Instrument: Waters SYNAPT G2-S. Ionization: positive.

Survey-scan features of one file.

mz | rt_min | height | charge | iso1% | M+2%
360.128 | 8.18 | 2.0e3 | - | - | -
241.049 | 8.18 | 1.9e3 | - | - | -
210.112 | 8.22 | 3.6e3 | 1 | 15 | -
319.160 | 8.22 | 2.1e3 | - | - | -
255.134 | 8.23 | 3.4e4 | 1 | 12 | 2
360.362 | 8.23 | 2.5e4 | 1 | 27 | -
333.334 | 8.23 | 1.0e4 | - | - | -
284.043 | 8.23 | 5.2e3 | - | - | -
266.032 | 8.23 | 2.2e3 | - | - | -
302.053 | 8.23 | 2.0e3 | - | - | -
686.200 | 8.25 | 1.9e3 | - | - | -
259.129 | 8.27 | 7.4e3 | 1 | 14 | -
213.123 | 8.27 | 3.0e3 | 1 | 12 | -
759.220 | 8.27 | 2.6e3 | - | - | -
124.087 | 8.27 | 2.2e3 | - | - | -
276.144 | 8.30 | 5.3e4 | 1 | 13 | 2
262.128 | 8.30 | 2.3e4 | 1 | 13 | -
175.071 | 8.30 | 6.9e3 | - | - | -
356.133 | 8.30 | 3.7e3 | 1 | 27 | -
157.061 | 8.30 | 3.0e3 | - | - | -
227.112 | 8.30 | 2.5e3 | 1 | 15 | -
226.107 | 8.32 | 3.4e3 | - | - | -
303.154 | 8.32 | 3.1e3 | 1 | 21 | -
313.139 | 8.32 | 2.0e3 | 1 | 25 | -
297.144 | 8.34 | 7.0e4 | 1 | 13 | 2
306.154 | 8.34 | 4.6e3 | 1 | 19 | 5
259.140 | 8.34 | 2.4e3 | 1 | 10 | -
334.185 | 8.36 | 2.6e3 | - | - | -
223.118 | 8.38 | 2.3e3 | - | - | -
176.066 | 8.42 | 4.7e3 | - | - | -
467.249 | 8.45 | 4.5e4 | 1 | 20 | 4
259.128 | 8.45 | 5.0e3 | - | - | -
178.071 | 8.47 | 2.0e3 | - | - | -
453.124 | 8.48 | 1.3e4 | 1 | 19 | 4
261.144 | 8.52 | 1.0e4 | - | - | -
298.052 | 8.52 | 2.6e3 | 1 | 12 | -
365.173 | 8.54 | 9.2e3 | 1 | 19 | 6
306.154 | 8.55 | 4.2e3 | 1 | 22 | -
467.248 | 8.60 | 3.9e4 | 1 | 23 | 4
453.233 | 8.63 | 3.9e3 | 1 | 15 | -
254.102 | 8.63 | 3.6e3 | - | - | -
391.025 | 8.63 | 2.2e3 | - | - | -
472.191 | 8.63 | 2.0e3 | - | - | -
177.039 | 8.63 | 1.9e3 | - | - | -
351.157 | 8.65 | 4.5e3 | - | - | -
384.114 | 8.65 | 4.0e3 | - | - | -
252.072 | 8.65 | 2.3e3 | - | - | -
245.113 | 8.68 | 5.4e3 | - | - | -
350.180 | 8.68 | 3.1e3 | 1 | 23 | -
283.128 | 8.68 | 2.6e3 | 1 | 21 | -
298.052 | 8.70 | 3.1e3 | 1 | 13 | 13
261.144 | 8.72 | 2.1e4 | 1 | 12 | -
473.175 | 8.72 | 8.4e3 | 1 | 25 | 6
248.113 | 8.79 | 5.2e3 | 1 | 15 | -
274.102 | 8.79 | 2.0e3 | 1 | 15 | -
332.156 | 8.86 | 4.0e3 | 1 | 17 | -
527.156 | 8.87 | 5.5e3 | 1 | 23 | -
543.130 | 8.87 | 5.2e3 | 1 | 21 | 13
325.112 | 8.87 | 4.7e3 | 1 | 21 | 5
203.150 | 8.90 | 2.6e4 | 1 | 9 | 1
191.066 | 8.90 | 3.6e3 | - | - | -
172.108 | 8.90 | 3.4e3 | 1 | 9 | -
163.060 | 8.90 | 2.6e3 | 1 | 11 | -
291.154 | 8.90 | 2.1e3 | - | - | -
248.112 | 8.94 | 1.9e3 | - | - | -
707.995 | 8.99 | 2.8e3 | - | - | -
309.165 | 9.00 | 2.9e3 | - | - | -
332.155 | 9.04 | 1.9e3 | - | - | -
333.140 | 9.11 | 3.4e3 | - | - | -
707.993 | 9.12 | 5.5e3 | 1 | 20 | 31
593.001 | 9.12 | 4.2e3 | 1 | 18 | 23
822.988 | 9.12 | 3.4e3 | 1 | 13 | 33
248.021 | 9.12 | 2.8e3 | - | - | -
478.007 | 9.12 | 2.1e3 | 1 | 11 | 23
363.014 | 9.12 | 2.0e3 | - | - | -
250.093 | 9.31 | 4.2e3 | 1 | 15 | -
399.143 | 9.31 | 2.9e3 | 1 | 27 | 5
239.138 | 9.32 | 2.3e3 | - | - | -
333.139 | 9.34 | 1.3e4 | 1 | 16 | -
412.122 | 9.36 | 3.2e3 | - | - | -
319.160 | 9.36 | 2.2e3 | 1 | 16 | -
353.111 | 9.36 | 2.1e3 | - | - | -
225.123 | 9.38 | 3.3e4 | 1 | 12 | 1
279.685 | 9.38 | 2.5e3 | 2 | 33 | -
130.086 | 9.39 | 1.5e4 | 1 | 5 | -
219.134 | 9.49 | 2.2e3 | 1 | 11 | -
291.154 | 9.51 | 4.0e3 | 1 | 9 | -
833.238 | 9.51 | 1.9e3 | - | - | -
309.165 | 9.52 | 5.6e3 | 1 | 17 | -
685.201 | 9.52 | 2.0e3 | - | - | -
205.155 | 9.61 | 3.3e3 | 1 | 7 | -
837.298 | 9.65 | 2.2e3 | 1 | 39 | -
332.331 | 9.73 | 4.7e4 | - | - | -
304.299 | 9.73 | 9.8e3 | - | - | -
348.139 | 9.73 | 3.5e3 | - | - | -
526.125 | 9.73 | 2.0e3 | 1 | 32 | -
469.104 | 9.74 | 7.3e3 | 1 | 19 | 11
254.102 | 9.74 | 4.1e3 | - | - | -
262.139 | 9.76 | 4.9e3 | 1 | 14 | -
226.107 | 9.76 | 4.3e3 | 1 | 14 | -
760.218 | 9.83 | 2.1e3 | - | - | -
758.219 | 9.85 | 3.3e3 | - | - | -
832.239 | 9.85 | 2.1e3 | - | - | -
469.104 | 9.86 | 9.5e3 | 1 | 19 | 10
205.118 | 9.88 | 2.0e3 | 1 | 17 | -
297.144 | 9.93 | 8.6e4 | 1 | 13 | 2
242.161 | 9.95 | 2.6e3 | - | - | -
175.119 | 9.99 | 4.7e3 | 1 | 10 | -
410.957 | 9.99 | 2.6e3 | - | - | -
215.016 | 10.03 | 3.8e3 | - | - | -
423.007 | 10.05 | 9.0e3 | 1 | 12 | 3
230.982 | 10.05 | 2.9e3 | - | - | -
404.997 | 10.05 | 2.3e3 | 1 | 13 | -
505.006 | 10.05 | 2.1e3 | 1 | 34 | 25
615.033 | 10.05 | 2.0e3 | - | - | -
444.980 | 10.06 | 6.4e3 | - | - | -
637.003 | 10.06 | 3.0e3 | 1 | 37 | 27
345.030 | 10.08 | 3.0e3 | 1 | 21 | -
239.040 | 10.08 | 2.3e3 | - | - | -
312.979 | 10.13 | 1.1e4 | 1 | 18 | 15
143.030 | 10.13 | 4.1e3 | - | - | -
257.031 | 10.13 | 2.3e3 | - | - | -
142.035 | 10.13 | 2.1e3 | - | - | -
526.975 | 10.15 | 1.1e4 | - | - | -
125.026 | 10.15 | 2.9e3 | - | - | -
195.014 | 10.15 | 2.6e3 | - | - | -
213.036 | 10.15 | 2.4e3 | - | - | -
148.024 | 10.15 | 1.9e3 | - | - | -
275.025 | 10.17 | 7.2e4 | 1 | 19 | 15
428.999 | 10.17 | 6.4e4 | 1 | 37 | 29
124.024 | 10.17 | 1.6e4 | - | - | -
171.014 | 10.17 | 1.1e4 | 1 | 17 | 13
296.994 | 10.17 | 1.0e4 | 1 | 34 | 36
256.030 | 10.17 | 7.3e3 | - | - | -
169.035 | 10.17 | 6.9e3 | 1 | 19 | -
301.040 | 10.17 | 6.7e3 | 1 | 22 | 18
166.035 | 10.17 | 6.2e3 | - | - | -
194.030 | 10.17 | 5.9e3 | - | - | -
429.500 | 10.17 | 4.6e3 | - | - | -
357.016 | 10.17 | 4.3e3 | 1 | 33 | -
528.974 | 10.17 | 4.2e3 | 1 | 26 | 11
432.000 | 10.17 | 4.1e3 | 1 | 17 | -
510.990 | 10.17 | 3.9e3 | 1 | 45 | 56
740.971 | 10.17 | 3.9e3 | 1 | 71 | 64
141.040 | 10.17 | 3.1e3 | 1 | 19 | -
101.008 | 10.17 | 3.0e3 | - | - | -
644.494 | 10.17 | 2.9e3 | 1 | 42 | -
525.011 | 10.17 | 2.7e3 | 2 | 89 | -
126.022 | 10.17 | 2.7e3 | - | - | -
489.024 | 10.17 | 2.4e3 | - | - | -
225.009 | 10.17 | 2.3e3 | - | - | -
658.974 | 10.17 | 2.2e3 | 1 | 48 | 40
176.019 | 10.17 | 2.1e3 | - | - | -
407.030 | 10.18 | 6.8e4 | 1 | 22 | 15
621.025 | 10.18 | 3.5e4 | 1 | 41 | 34
642.995 | 10.18 | 2.1e4 | 1 | 66 | 63
835.022 | 10.18 | 1.2e4 | 1 | 65 | 57
213.024 | 10.18 | 9.9e3 | 1 | 21 | -
371.009 | 10.18 | 6.4e3 | 1 | 27 | 28
185.029 | 10.18 | 6.4e3 | 1 | 19 | 14
813.052 | 10.18 | 6.1e3 | 1 | 63 | 46
536.996 | 10.18 | 4.2e3 | 2 | 61 | -
645.996 | 10.18 | 4.0e3 | 1 | 48 | 19
535.996 | 10.18 | 3.9e3 | 2 | 92 | -
410.988 | 10.18 | 3.8e3 | 1 | 38 | 31
643.495 | 10.18 | 3.2e3 | - | - | -
127.024 | 10.18 | 2.7e3 | 1 | 14 | -
526.011 | 10.18 | 2.6e3 | 2 | 61 | -
719.002 | 10.18 | 2.5e3 | - | - | -
322.000 | 10.18 | 2.4e3 | - | - | -
430.499 | 10.18 | 2.3e3 | 1 | 35 | -
109.013 | 10.18 | 2.3e3 | - | - | -
632.010 | 10.18 | 2.3e3 | 2 | 109 | -
418.014 | 10.18 | 2.3e3 | 2 | 53 | -
389.019 | 10.20 | 2.5e4 | 1 | 23 | 17
150.040 | 10.20 | 4.6e3 | 1 | 19 | 18
527.977 | 10.20 | 3.8e3 | - | - | -
169.046 | 10.20 | 2.3e3 | - | - | -
323.002 | 10.20 | 2.0e3 | 2 | 27 | -
737.156 | 10.25 | 2.7e3 | 1 | 53 | 39
195.027 | 10.26 | 1.9e3 | - | - | -
225.123 | 10.28 | 9.4e3 | 1 | 13 | -
195.031 | 10.28 | 2.0e3 | - | - | -
309.165 | 10.30 | 3.9e4 | 1 | 13 | 2
273.144 | 10.30 | 1.0e4 | 1 | 13 | -
291.155 | 10.30 | 8.8e3 | 1 | 13 | -
523.160 | 10.30 | 4.8e3 | 1 | 33 | 22
331.135 | 10.30 | 2.7e3 | 1 | 27 | 19
128.071 | 10.30 | 2.2e3 | - | - | -
161.980 | 10.37 | 2.9e3 | 1 | 17 | 16
180.975 | 10.37 | 2.1e3 | - | - | -
190.163 | 10.45 | 2.2e3 | 1 | 10 | -
319.161 | 10.49 | 2.5e3 | 1 | 21 | -
189.160 | 10.51 | 2.2e4 | - | - | -
130.086 | 10.53 | 9.1e3 | 1 | 7 | -
325.112 | 10.55 | 1.0e4 | 1 | 13 | 3
689.207 | 10.55 | 6.4e3 | 1 | 25 | 9
487.164 | 10.55 | 5.6e3 | 1 | 18 | 6
705.182 | 10.55 | 5.2e3 | 1 | 26 | 14
787.171 | 10.55 | 2.6e3 | 1 | 33 | 19
684.253 | 10.57 | 1.5e4 | 1 | 27 | 9
505.174 | 10.57 | 1.1e4 | 1 | 20 | 6
163.060 | 10.57 | 2.9e3 | 1 | 7 | -
188.175 | 10.58 | 3.9e3 | 1 | 11 | -
373.243 | 10.65 | 2.1e3 | 1 | 21 | -
832.239 | 10.69 | 2.0e3 | 1 | 73 | -
246.181 | 10.85 | 2.6e3 | 1 | 11 | -
243.170 | 10.90 | 3.7e3 | 1 | 15 | -
151.625 | 10.95 | 1.4e4 | 2 | 16 | -
357.249 | 10.99 | 6.0e3 | 1 | 21 | 3
175.144 | 11.07 | 2.9e3 | 1 | 12 | -
297.144 | 11.32 | 1.0e5 | - | - | -
332.330 | 11.32 | 4.4e4 | - | - | -
360.361 | 11.32 | 2.1e4 | 1 | 26 | -
226.107 | 11.32 | 4.4e3 | - | - | -
254.102 | 11.47 | 2.4e3 | - | - | -
298.147 | 11.86 | 1.3e4 | - | - | -
333.334 | 11.86 | 1.0e4 | - | - | -
305.302 | 12.01 | 2.6e3 | - | - | -
304.299 | 12.13 | 1.2e4 | - | - | -
305.302 | 13.75 | 2.9e3 | - | - | -
297.143 | 13.84 | 3.9e4 | 1 | 15 | -
226.107 | 13.84 | 2.4e3 | 1 | 14 | -
758.218 | 13.96 | 1.5e4 | 1 | 69 | 51
188.175 | 13.96 | 3.7e3 | - | - | -
171.149 | 13.96 | 2.8e3 | 1 | 15 | -
832.237 | 14.02 | 1.9e4 | 1 | 78 | 64
355.069 | 14.21 | 2.0e3 | - | - | -
281.050 | 14.21 | 2.0e3 | 1 | 28 | -
551.630 | 14.66 | 3.5e3 | 1 | 20 | -
550.626 | 14.77 | 8.4e3 | - | - | -
536.164 | 15.40 | 2.4e3 | - | - | -
687.199 | 15.45 | 3.0e3 | - | - | -
684.200 | 15.55 | 1.3e4 | 1 | 68 | 51
612.181 | 16.44 | 3.6e3 | - | - | -
610.182 | 16.98 | 8.2e3 | 1 | 59 | -
799.245 | 17.70 | 2.2e3 | - | - | -
779.147 | 18.30 | 2.2e3 | - | - | -
705.129 | 18.36 | 2.1e3 | - | - | -
125.025 | 18.39 | 2.9e3 | - | - | -
143.030 | 18.42 | 4.8e3 | - | - | -
126.022 | 18.42 | 2.2e3 | - | - | -
142.035 | 18.44 | 8.2e3 | - | - | -
226.010 | 18.44 | 3.0e3 | - | - | -
144.032 | 18.44 | 2.0e3 | - | - | -
124.024 | 18.53 | 1.4e4 | - | - | -
225.009 | 18.53 | 9.8e3 | - | - | -
227.007 | 18.53 | 2.7e3 | - | - | -
285.042 | 18.53 | 2.6e3 | - | - | -
284.046 | 18.53 | 1.9e3 | - | - | -
240.986 | 19.40 | 1.7e4 | - | - | -
158.012 | 19.40 | 2.0e3 | - | - | -
140.002 | 19.41 | 3.1e3 | - | - | -
241.988 | 19.45 | 3.0e3 | - | - | -
242.984 | 19.46 | 2.5e3 | 1 | 8 | 23
256.964 | 19.48 | 1.1e4 | - | - | -
